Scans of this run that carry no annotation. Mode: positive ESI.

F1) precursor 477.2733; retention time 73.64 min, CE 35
mz,intensity
335.2204,100.0
459.2676,5.9

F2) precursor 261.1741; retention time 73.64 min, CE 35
mz,intensity
145.0215,100.0
163.0410,72.5
243.1287,41.4

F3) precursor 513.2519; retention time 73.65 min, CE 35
mz,intensity
193.0947,37.9
210.9068,20.0
251.0538,36.0
253.0969,100.0
310.8474,22.1
313.3514,31.3
323.0232,27.2
341.2866,47.7
353.2683,20.9
363.0640,19.9
383.0675,35.4
425.3133,77.3
439.4274,42.1
453.3057,26.7
455.2502,37.9
469.2109,56.2
477.3067,20.6
495.1763,61.2

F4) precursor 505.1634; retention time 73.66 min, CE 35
mz,intensity
174.9288,7.3
183.0725,6.4
253.1499,100.0
271.1190,15.8
300.9874,15.9
384.7104,6.9
409.4359,11.2
431.3271,7.7
439.2019,6.0
442.4478,8.4
445.1218,13.9
447.4120,14.9
449.5150,11.9
459.4382,9.5
461.2299,16.7
468.6724,6.7
474.1067,6.6
487.2845,65.1

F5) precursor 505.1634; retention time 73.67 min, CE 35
mz,intensity
232.8969,10.4
253.1890,100.0
254.1776,62.1
293.2180,12.4
302.2402,36.0
313.1031,10.8
330.3868,13.3
370.7050,16.4
398.4391,10.8
444.9437,10.0
462.3905,26.4
465.2752,10.4
470.2327,13.1
471.2571,16.7
473.3425,11.8
487.5015,60.6
488.5459,30.1
494.1897,20.0

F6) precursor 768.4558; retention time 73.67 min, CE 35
mz,intensity
219.0413,34.1
234.8709,46.2
251.0483,100.0
263.0280,87.0
278.9881,77.1
294.8285,38.9
306.8999,25.0
323.1196,26.1
367.2876,15.0
412.6729,14.9
455.0179,41.1
543.0319,40.4
602.5413,14.1
641.9674,17.6
661.1919,19.2
706.7411,13.9
732.7858,64.0
750.3312,15.2

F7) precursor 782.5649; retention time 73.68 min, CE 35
mz,intensity
387.3292,15.1
390.1786,29.2
403.0573,16.2
487.5255,18.8
502.3375,20.6
520.4557,66.4
560.2606,17.9
598.7851,31.9
636.1084,25.0
645.3559,36.9
657.9237,48.8
672.2399,15.1
680.3305,25.3
683.6713,31.4
699.7244,22.4
725.6506,17.0
764.5957,100.0
765.9282,21.5

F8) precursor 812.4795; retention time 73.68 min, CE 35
mz,intensity
235.0021,73.2
250.8786,100.0
294.9485,61.7
323.3694,44.3
367.2695,46.2
395.0239,38.5
432.3458,44.8
439.3243,82.4
483.0709,45.9
490.2800,57.7
499.1575,71.5
543.2096,86.1
552.4796,40.1
589.2894,65.7
650.4258,70.4
710.7471,61.9
720.5855,70.3
777.1702,70.1

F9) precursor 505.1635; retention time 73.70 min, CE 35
mz,intensity
211.1092,16.9
252.9486,45.8
254.1142,100.0
256.2139,27.7
299.9335,10.7
313.3782,36.7
327.1795,12.9
380.2303,13.1
404.2148,12.1
411.3458,14.8
417.3469,13.7
422.3601,15.8
439.2222,17.3
448.3387,13.8
471.1178,29.6
487.5098,45.9
488.2342,39.8
489.2604,20.0

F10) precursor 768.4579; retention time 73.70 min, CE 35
mz,intensity
219.0902,20.8
235.0878,50.1
250.9492,100.0
262.9269,97.6
277.0650,19.5
278.8859,74.1
307.2499,18.6
322.9472,77.7
339.1233,18.1
350.3202,25.6
367.0216,41.3
410.8846,51.5
438.7068,18.3
455.0531,32.3
497.1521,17.9
539.5716,24.2
543.0810,21.1
732.6284,46.1

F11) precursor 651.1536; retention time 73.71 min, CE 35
mz,intensity
270.9927,100.0
433.1127,5.1
519.0560,59.6
524.4458,11.4
565.0356,6.3

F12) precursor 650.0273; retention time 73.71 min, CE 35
mz,intensity
271.2583,6.1
310.9386,11.4
315.1549,7.4
323.2976,6.8
351.8415,12.1
371.3481,16.5
397.3898,6.2
398.1034,100.0
416.5025,6.0
427.2224,6.1
501.3452,17.1
519.2101,22.7
520.1235,15.5
524.0728,43.8
589.1273,8.0
603.6666,11.9
631.2732,13.5
632.1951,12.2

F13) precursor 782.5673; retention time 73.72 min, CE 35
mz,intensity
252.9731,12.2
279.9421,14.3
453.1656,35.2
520.4206,100.0
529.9863,25.8
535.4437,27.7
563.3047,15.4
578.0255,23.3
609.1112,71.7
647.3712,18.7
655.3990,45.8
665.5008,16.7
722.3509,24.5
736.0888,19.0
764.6085,57.2
765.5987,15.5
766.1998,18.8
766.8150,23.3

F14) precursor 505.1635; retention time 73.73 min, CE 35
mz,intensity
149.1236,8.9
190.9899,7.8
242.9852,6.6
253.1363,100.0
254.1513,40.8
280.2375,9.6
293.0181,16.1
301.1580,16.9
380.8887,33.2
391.1755,11.1
406.2709,8.6
417.1945,9.9
431.3413,12.3
448.3013,11.7
470.9151,24.9
488.4525,72.4
489.1532,29.4
492.5587,12.7

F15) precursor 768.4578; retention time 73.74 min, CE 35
mz,intensity
219.0289,23.2
235.0031,69.7
251.0971,73.9
263.1071,100.0
278.9521,90.5
294.6842,45.4
307.0298,28.3
322.8673,97.6
338.7635,20.8
350.7446,19.1
366.9360,76.4
394.8961,23.8
410.8820,26.5
499.1581,23.0
542.8442,21.7
661.0397,22.6
732.3699,50.9
733.0794,20.5

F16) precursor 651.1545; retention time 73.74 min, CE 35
mz,intensity
271.0078,100.0
433.0380,4.7
519.1099,67.0
565.1733,4.7

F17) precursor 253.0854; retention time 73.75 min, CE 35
mz,intensity
129.0523,6.9
130.0279,32.1
130.9920,6.6
150.9608,71.7
151.9406,95.3
153.0520,100.0
185.1150,11.8
195.1235,8.3
199.1593,13.6
209.0715,17.5
211.2074,7.6
213.2042,10.0
219.1886,7.8
226.0869,7.2
227.1303,20.6
237.1242,41.6
239.0092,13.1
240.0665,35.3

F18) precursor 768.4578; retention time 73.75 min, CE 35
mz,intensity
218.7873,35.5
251.2578,92.5
263.1896,39.6
264.0558,38.8
279.3356,75.9
279.9728,72.0
315.2139,35.2
367.2554,33.9
368.3949,73.9
394.7933,32.6
397.3960,37.8
411.0533,60.7
571.5428,31.8
631.8166,45.8
635.2603,44.6
709.4224,77.7
733.7737,98.0
751.5194,100.0

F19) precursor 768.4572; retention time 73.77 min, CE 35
mz,intensity
234.9573,83.9
235.9392,40.0
252.2280,38.9
263.0875,68.7
278.9538,57.9
293.0507,51.3
322.8288,100.0
323.8439,32.0
351.7613,28.6
367.1956,28.5
367.9937,36.1
421.1166,31.1
439.1138,30.9
495.1803,30.9
636.6301,33.7
661.8491,31.7
734.1138,46.1
751.2562,25.2

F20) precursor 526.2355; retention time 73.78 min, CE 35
mz,intensity
182.1447,22.2
187.0393,21.3
231.0820,26.0
268.2581,25.2
286.1926,18.0
297.8347,20.7
393.1917,27.7
399.7957,85.4
436.9512,22.1
452.5143,25.8
462.9784,18.6
466.6818,22.1
477.3223,21.5
478.5208,36.1
482.1751,19.1
498.1216,26.0
508.3716,100.0
509.1420,99.1

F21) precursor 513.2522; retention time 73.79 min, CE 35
mz,intensity
193.0141,17.2
236.8141,24.3
251.1396,19.9
253.1359,100.0
267.1470,16.1
275.1132,15.1
295.2573,15.7
297.2969,10.4
331.2388,20.2
341.1420,13.9
365.2715,20.5
369.1539,12.3
383.3128,18.1
439.0878,33.0
453.2079,36.3
455.3721,25.4
495.3773,44.4
496.1126,14.0

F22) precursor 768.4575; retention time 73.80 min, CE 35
mz,intensity
235.1006,49.2
236.0282,48.7
251.0980,100.0
252.1499,91.1
263.1910,39.2
264.1769,38.3
264.9035,34.7
279.0132,99.5
295.0298,52.5
306.9386,60.6
323.2659,54.6
323.9440,40.5
336.1896,34.1
437.3010,44.3
455.9602,33.5
733.7019,52.5
739.6594,34.4
751.2591,88.2

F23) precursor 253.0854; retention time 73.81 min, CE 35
mz,intensity
128.9978,7.5
130.0994,26.3
131.0055,9.7
151.0632,66.3
151.9679,81.5
152.9501,100.0
161.1519,9.0
181.0525,11.2
187.1050,8.6
197.1148,7.5
199.0680,10.0
209.1366,12.6
213.1373,8.6
219.0656,19.6
227.1003,18.6
237.1662,78.8
239.1060,13.8
240.1693,49.2

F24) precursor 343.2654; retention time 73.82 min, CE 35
mz,intensity
307.1856,6.1
325.1873,100.0

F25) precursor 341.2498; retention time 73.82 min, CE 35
mz,intensity
247.3026,6.1
323.2256,100.0

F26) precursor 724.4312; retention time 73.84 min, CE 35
mz,intensity
207.0348,49.3
219.2013,45.5
234.8077,100.0
246.9950,42.7
250.8991,99.9
262.9694,82.9
278.8969,44.2
295.0295,42.1
321.0894,61.3
323.2858,30.3
367.0796,90.0
410.8126,38.5
457.0850,29.1
617.0381,40.0
646.5544,35.4
664.2488,27.4
687.4772,34.1
689.3766,30.7

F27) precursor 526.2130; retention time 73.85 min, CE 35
mz,intensity
195.2187,14.2
199.9668,11.5
239.2188,12.5
319.3969,11.7
339.0391,13.1
378.4376,17.5
396.2681,24.6
422.2357,27.5
440.0280,12.0
452.0230,27.6
455.1489,13.1
459.3681,12.0
480.1865,13.0
490.7334,41.5
492.0026,13.9
496.3962,20.9
508.1138,100.0
509.2357,19.0

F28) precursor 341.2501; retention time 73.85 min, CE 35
mz,intensity
247.2460,5.3
323.2224,100.0

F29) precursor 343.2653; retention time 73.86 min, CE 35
mz,intensity
314.3345,11.5
325.2657,100.0

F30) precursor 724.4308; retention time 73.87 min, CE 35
mz,intensity
207.0686,18.6
218.9669,51.3
235.0041,100.0
251.0807,78.0
262.9376,90.3
278.8565,88.0
295.0269,26.3
307.0422,32.5
309.2746,11.7
321.1448,40.5
322.8352,43.0
339.0264,17.2
351.0707,14.6
366.9425,55.9
394.3876,40.9
411.0716,15.7
688.8516,78.8
706.5438,11.8

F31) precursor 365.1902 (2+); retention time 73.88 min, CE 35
mz,intensity
122.9330,100.0
243.1164,25.1
275.2591,17.6
347.2091,10.3

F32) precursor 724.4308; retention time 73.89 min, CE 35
mz,intensity
219.0223,26.4
234.8508,75.1
236.2927,41.5
251.1240,100.0
263.1384,47.2
264.0741,24.7
280.1406,40.1
301.2815,52.0
321.0052,35.6
323.1641,54.9
367.1523,40.7
395.0231,22.4
411.2782,18.6
455.0595,29.4
499.2797,30.9
635.4465,22.6
689.5565,39.3
707.1495,35.8

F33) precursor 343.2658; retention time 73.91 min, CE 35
mz,intensity
307.2019,4.5
325.2827,100.0

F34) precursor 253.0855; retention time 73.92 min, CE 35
mz,intensity
129.0319,9.4
151.0648,100.0
152.0128,4.0
179.0808,5.1
197.1618,6.1
225.1935,9.3
238.0481,15.1

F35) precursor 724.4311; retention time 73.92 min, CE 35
mz,intensity
207.0513,40.5
219.0441,49.6
234.9910,100.0
251.0532,86.3
263.0859,94.5
265.1385,11.7
279.0625,67.5
294.8850,28.3
306.9799,36.8
322.9380,36.9
338.8757,35.7
350.7719,44.4
367.1781,33.8
383.0477,17.2
411.0919,49.4
412.6931,15.5
454.9334,32.4
688.6520,63.3

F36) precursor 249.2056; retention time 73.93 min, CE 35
mz,intensity
100.9663,5.8
115.0234,27.4
117.0099,16.4
172.9174,100.0
175.0392,5.6
203.1441,5.4
221.1223,7.3
231.1114,23.4

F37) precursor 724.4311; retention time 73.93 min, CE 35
mz,intensity
206.9450,42.6
219.1005,44.6
234.8859,100.0
235.8875,24.0
251.0294,97.9
263.0570,93.0
264.1337,47.4
278.8841,98.8
306.8624,20.6
323.1328,42.5
350.9454,45.9
366.9703,85.0
368.1583,17.6
394.8264,35.4
410.9395,57.0
688.9416,26.8
690.0382,47.5
707.3491,27.1

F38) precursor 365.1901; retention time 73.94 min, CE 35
mz,intensity
122.9639,100.0
243.2063,37.9
275.1554,24.9
347.2769,18.7

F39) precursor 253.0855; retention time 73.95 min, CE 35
mz,intensity
128.9765,8.5
150.9716,100.0
225.1294,9.8
235.0142,4.6
238.1312,14.4

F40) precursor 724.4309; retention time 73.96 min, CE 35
mz,intensity
207.0560,23.0
235.0072,100.0
251.0618,86.1
252.1006,23.0
262.9686,79.6
263.9119,28.2
278.8998,67.2
294.8539,37.6
322.8025,55.2
339.0220,26.3
366.9376,55.4
367.9708,21.3
382.8275,21.2
411.1240,53.6
412.3066,23.2
688.4001,31.6
689.1068,37.6
689.9567,31.3

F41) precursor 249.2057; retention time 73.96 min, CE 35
mz,intensity
100.9511,4.2
114.9229,27.8
116.8975,8.0
172.9776,100.0
174.9170,7.6
221.2492,6.2
231.2006,18.0

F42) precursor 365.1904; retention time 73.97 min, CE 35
mz,intensity
123.0068,100.0
243.1691,30.2
275.1861,22.1
347.1756,15.3

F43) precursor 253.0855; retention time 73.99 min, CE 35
mz,intensity
128.9830,9.2
151.0332,100.0
179.0810,4.0
225.0799,8.4
238.1369,13.6

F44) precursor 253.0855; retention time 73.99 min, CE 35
mz,intensity
128.9546,10.3
130.0349,5.1
151.0032,100.0
152.0110,38.6
225.1326,7.3
226.0145,7.1
238.0735,14.7
239.1152,11.7

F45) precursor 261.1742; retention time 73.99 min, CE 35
mz,intensity
144.9836,100.0
163.0533,68.1
243.1409,43.7

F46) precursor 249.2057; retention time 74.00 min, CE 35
mz,intensity
101.0169,5.0
114.9837,33.2
116.9563,11.8
173.0685,100.0
174.9874,10.2
231.1029,25.2

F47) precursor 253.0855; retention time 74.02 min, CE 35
mz,intensity
128.9998,8.0
130.0356,5.5
150.9588,100.0
152.0631,34.0
197.0315,5.4
225.1718,5.9
226.1285,8.7
238.1195,6.4
239.1126,11.1

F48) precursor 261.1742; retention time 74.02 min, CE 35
mz,intensity
144.9908,100.0
163.0551,62.7
243.1050,38.6

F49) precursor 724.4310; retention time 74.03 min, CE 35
mz,intensity
207.9372,39.9
218.9913,32.7
234.7442,55.7
251.0252,37.4
252.0398,58.5
253.1454,44.0
263.2633,38.2
265.0196,47.2
279.0356,100.0
280.1532,33.3
295.8295,30.0
367.0228,28.7
410.3607,42.2
411.3738,25.9
499.3984,33.6
665.9178,30.4
690.2672,34.2
707.8997,24.1

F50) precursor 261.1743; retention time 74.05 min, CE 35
mz,intensity
144.9504,100.0
162.9504,64.6
243.1890,35.5

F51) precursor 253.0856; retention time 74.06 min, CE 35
mz,intensity
128.9895,7.9
129.9478,4.3
150.9764,100.0
152.0350,47.6
167.0112,5.2
197.0966,5.1
225.1509,9.4
236.1755,8.0
238.0735,9.9
239.0853,19.6

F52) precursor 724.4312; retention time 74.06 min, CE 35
mz,intensity
208.9119,46.6
220.0571,55.3
234.9668,100.0
235.8833,63.5
251.2020,40.5
252.1849,95.9
253.0281,76.1
263.1597,87.9
265.0172,70.3
278.9751,63.2
323.9901,38.1
368.3011,38.3
396.6818,38.7
441.3275,45.5
455.1700,50.7
498.9016,55.9
691.1301,66.9
709.2466,51.6

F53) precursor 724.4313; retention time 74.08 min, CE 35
mz,intensity
206.8260,21.7
221.1058,40.2
235.0717,100.0
235.9416,30.4
237.0979,85.8
253.0631,48.9
265.1334,50.0
278.9153,60.4
281.0200,20.2
440.3210,22.4
457.2506,20.7
499.7343,26.8
619.2684,31.4
669.2932,31.4
690.1432,48.3
691.0518,69.8
708.3619,27.3
709.5747,41.7

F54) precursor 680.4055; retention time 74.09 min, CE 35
mz,intensity
207.0489,34.4
218.9871,40.0
234.2181,19.6
235.0502,100.0
251.0641,75.4
262.9872,61.7
265.0358,17.2
278.9569,22.9
295.0823,20.2
322.7537,25.2
367.0949,72.7
411.1194,18.9
455.2385,25.0
491.3663,17.9
606.3207,20.4
624.1514,19.8
644.2629,47.6
645.1281,58.5

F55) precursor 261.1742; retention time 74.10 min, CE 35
mz,intensity
144.9516,75.9
146.0356,79.7
162.9783,49.9
164.0253,39.6
202.0679,30.2
203.1052,10.0
206.0604,100.0
243.1497,22.0
244.1387,43.1
247.1725,68.0

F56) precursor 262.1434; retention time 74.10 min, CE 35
mz,intensity
145.0340,100.0
146.0519,31.2
162.9910,63.2
164.0285,16.8
202.0585,13.5
203.0873,4.1
206.0420,40.3
243.1736,41.9
244.1591,18.9
247.1277,24.6

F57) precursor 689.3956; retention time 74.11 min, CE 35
mz,intensity
321.1496,39.5
375.1782,38.7
395.4261,37.9
409.1086,40.3
419.3799,43.1
459.8767,26.1
473.4860,27.3
479.3676,29.2
485.0722,26.6
541.2607,51.1
549.9277,28.5
601.6606,40.1
611.5425,29.3
631.2129,25.4
645.0981,100.0
650.0793,30.5
670.8233,34.6
671.5518,27.2

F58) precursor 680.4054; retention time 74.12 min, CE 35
mz,intensity
191.0964,14.5
203.0110,12.3
206.9374,65.2
219.0339,40.6
234.9201,46.5
251.0946,100.0
263.0266,72.0
278.7482,58.8
294.8602,29.7
306.8400,19.8
323.1541,39.9
350.7142,15.0
367.0577,65.9
382.9975,11.4
411.0918,26.9
455.0386,25.1
644.3687,53.8
645.0628,44.3

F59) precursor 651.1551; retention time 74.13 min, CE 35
mz,intensity
271.1172,100.0
433.0865,4.2
519.1614,62.5
565.1024,5.9

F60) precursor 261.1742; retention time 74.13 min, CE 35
mz,intensity
144.9840,95.9
145.9942,100.0
163.0133,51.7
164.0653,59.7
202.0555,19.4
203.0703,6.8
206.0480,68.7
243.1361,21.3
244.2233,63.0
247.1935,40.3

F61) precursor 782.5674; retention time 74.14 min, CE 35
mz,intensity
325.1900,26.1
341.2634,18.4
348.0336,23.9
396.3200,27.1
437.2838,19.1
469.4222,15.9
502.2550,100.0
503.6707,16.7
520.4798,27.9
523.6301,15.9
550.4380,24.0
574.3416,44.0
589.3079,17.9
608.2342,27.1
610.6250,16.7
648.3775,23.9
724.3256,15.5
726.0384,35.0

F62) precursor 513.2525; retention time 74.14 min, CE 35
mz,intensity
208.8393,16.2
223.0476,19.8
253.0697,100.0
281.0366,18.0
295.0212,15.6
325.1326,34.8
327.2548,26.9
367.3916,29.1
381.2305,29.3
392.9070,52.6
406.7394,18.2
425.4955,21.2
439.1321,35.6
448.4166,40.3
453.3475,45.6
454.9949,24.8
467.2130,19.3
495.3148,71.1

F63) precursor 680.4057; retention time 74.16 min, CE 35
mz,intensity
191.0561,20.9
207.0688,64.8
218.9630,62.4
234.9573,99.6
251.0032,87.0
263.1910,84.8
279.1258,47.6
294.8745,36.9
306.9964,24.9
322.9086,81.2
338.8936,21.0
367.0218,79.5
382.8182,17.3
394.8401,26.3
410.8795,41.1
455.0164,29.1
644.8105,100.0
662.1345,16.7

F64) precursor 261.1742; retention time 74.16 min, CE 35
mz,intensity
145.0231,100.0
146.1143,91.5
162.9748,62.2
163.9621,48.4
202.0877,12.8
203.1173,4.5
206.1341,45.1
243.1411,27.9
244.1688,51.2
247.1229,30.2

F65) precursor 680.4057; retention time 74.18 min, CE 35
mz,intensity
207.0888,14.3
208.1039,13.7
218.9559,14.2
235.0634,32.2
251.0087,28.5
252.0212,16.0
263.0315,22.5
278.9033,29.2
286.1161,14.9
301.1472,100.0
322.8209,27.4
350.8406,18.3
367.0455,26.3
410.8101,13.7
549.1268,53.8
644.8569,22.5
645.6760,12.5
663.1823,13.9

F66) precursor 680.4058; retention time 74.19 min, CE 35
mz,intensity
207.0060,21.5
218.9611,16.3
234.8893,39.6
251.0274,46.7
262.9938,30.3
264.0319,15.4
278.8581,35.4
294.9341,15.7
301.1569,100.0
322.8881,24.2
324.0874,13.8
367.0483,24.7
367.9712,15.5
455.1368,21.1
549.1177,50.1
573.0823,14.7
644.8074,56.9
645.9907,29.6

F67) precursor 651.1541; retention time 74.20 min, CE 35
mz,intensity
271.1471,100.0
433.0715,5.0
519.0282,61.7
565.0909,7.4

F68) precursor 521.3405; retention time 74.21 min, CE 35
mz,intensity
243.0877,4.3
261.1933,100.0
271.9413,8.6
283.3028,4.2
423.3703,4.3
433.2387,4.1
463.2185,5.5
502.5886,4.8
503.4099,7.0

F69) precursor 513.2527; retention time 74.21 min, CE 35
mz,intensity
252.3162,19.7
253.2689,100.0
279.1002,31.2
323.1876,26.9
327.1187,30.1
339.3781,27.9
345.1203,24.9
352.4360,26.7
367.3394,24.4
381.2197,31.1
383.2716,23.5
411.0745,23.4
425.3032,26.3
449.8473,17.4
453.2798,39.7
477.3022,30.6
495.0171,74.9
496.6575,17.7

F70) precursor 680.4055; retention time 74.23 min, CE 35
mz,intensity
207.0060,59.0
219.0973,54.5
234.9972,56.2
251.0179,100.0
252.0717,28.0
262.9818,73.8
278.9235,56.8
294.9083,30.8
301.0968,91.2
322.9531,51.7
324.0702,20.4
350.9772,33.4
367.0466,99.5
368.1293,26.6
411.1199,19.8
549.1346,52.3
645.0145,74.3
646.2020,22.7

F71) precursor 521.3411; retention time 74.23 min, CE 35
mz,intensity
261.1296,100.0
270.2388,5.0
486.2629,5.2
503.3931,14.3

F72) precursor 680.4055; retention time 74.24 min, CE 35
mz,intensity
219.1048,39.8
234.9887,77.8
235.9115,65.6
251.0016,85.2
252.0495,39.6
278.9272,41.9
296.9463,36.9
301.1288,84.1
302.1357,100.0
323.1138,63.3
324.0477,42.8
368.0585,77.1
369.0178,95.0
411.0659,38.4
550.0438,58.2
645.5905,87.7
646.6420,71.1
664.1989,67.0

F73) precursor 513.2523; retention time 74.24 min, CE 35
mz,intensity
194.9818,10.4
223.0374,11.4
253.0454,100.0
307.0455,19.5
311.2075,14.9
325.1256,12.2
336.9783,14.6
349.2844,8.7
353.0074,13.8
383.2501,24.4
392.7960,16.7
423.1471,10.2
437.2491,9.4
439.4261,16.7
453.1508,8.8
455.5042,14.2
491.5399,8.6
495.2073,60.4

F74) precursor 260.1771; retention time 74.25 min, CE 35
mz,intensity
143.9957,85.4
145.0471,70.8
162.0484,100.0
242.1160,35.9
243.1561,36.4

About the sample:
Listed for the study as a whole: Petroselinum crispum, blank sample
MS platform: LTQ-FT (Thermo Fisher Scientific)
Run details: cultivar: Paramount; tissue: shoot; treatment: greenhouse grown, 15N labeled
Study: LC-MS analysis of parsley
Repository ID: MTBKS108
